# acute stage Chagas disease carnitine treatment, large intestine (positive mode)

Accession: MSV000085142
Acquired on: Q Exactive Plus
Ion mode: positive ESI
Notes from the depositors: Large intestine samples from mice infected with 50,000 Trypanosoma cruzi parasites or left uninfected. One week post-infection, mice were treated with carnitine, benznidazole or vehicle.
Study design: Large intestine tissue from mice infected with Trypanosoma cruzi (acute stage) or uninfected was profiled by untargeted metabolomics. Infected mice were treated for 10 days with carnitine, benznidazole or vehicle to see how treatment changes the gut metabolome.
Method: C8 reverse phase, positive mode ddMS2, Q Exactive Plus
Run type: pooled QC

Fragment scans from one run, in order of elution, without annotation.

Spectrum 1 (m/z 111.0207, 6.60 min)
70.9424; 86
77.9992; 440
78.9994; 139
79.9971; 55
87.0044; 1000
88.0046; 768
89.0023; 312
96.0091; 79
97.0098; 139
98.0074; 60

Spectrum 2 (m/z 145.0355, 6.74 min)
62.9297; 442
64.9278; 111
84.9601; 150
103.9558; 192
105.9540; 58
116.9721; 52
121.9662; 1000
122.0193; 308
123.9643; 305
124.0151; 103

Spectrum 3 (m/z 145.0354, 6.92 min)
62.9297; 369
64.9278; 113
84.9601; 211
103.9558; 181
105.9540; 56
116.9721; 81
121.9661; 1000
122.0192; 353
123.9643; 320
124.0149; 119

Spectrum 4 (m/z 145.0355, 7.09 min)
62.9297; 401
64.9278; 118
84.9601; 288
103.9558; 166
116.9720; 109
118.9677; 61
121.9662; 1000
122.0193; 377
123.9643; 340
124.0149; 125

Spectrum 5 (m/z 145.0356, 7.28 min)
62.9297; 353
64.9279; 106
84.9601; 262
103.9558; 157
116.9721; 77
121.9662; 1000
122.0193; 361
123.9644; 338
124.0149; 108
143.0339; 53

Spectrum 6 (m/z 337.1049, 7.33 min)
60.0188; 62
67.0549; 81
70.9735; 119
70.9769; 64
72.9377; 73
81.0702; 109
84.9600; 133
105.0703; 76
315.8818; 73
337.1035; 1000

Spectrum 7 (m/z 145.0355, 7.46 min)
62.9297; 394
64.9279; 125
84.9601; 230
103.9558; 176
105.9541; 68
116.9721; 67
121.9662; 1000
122.0193; 383
123.9644; 321
124.0149; 97
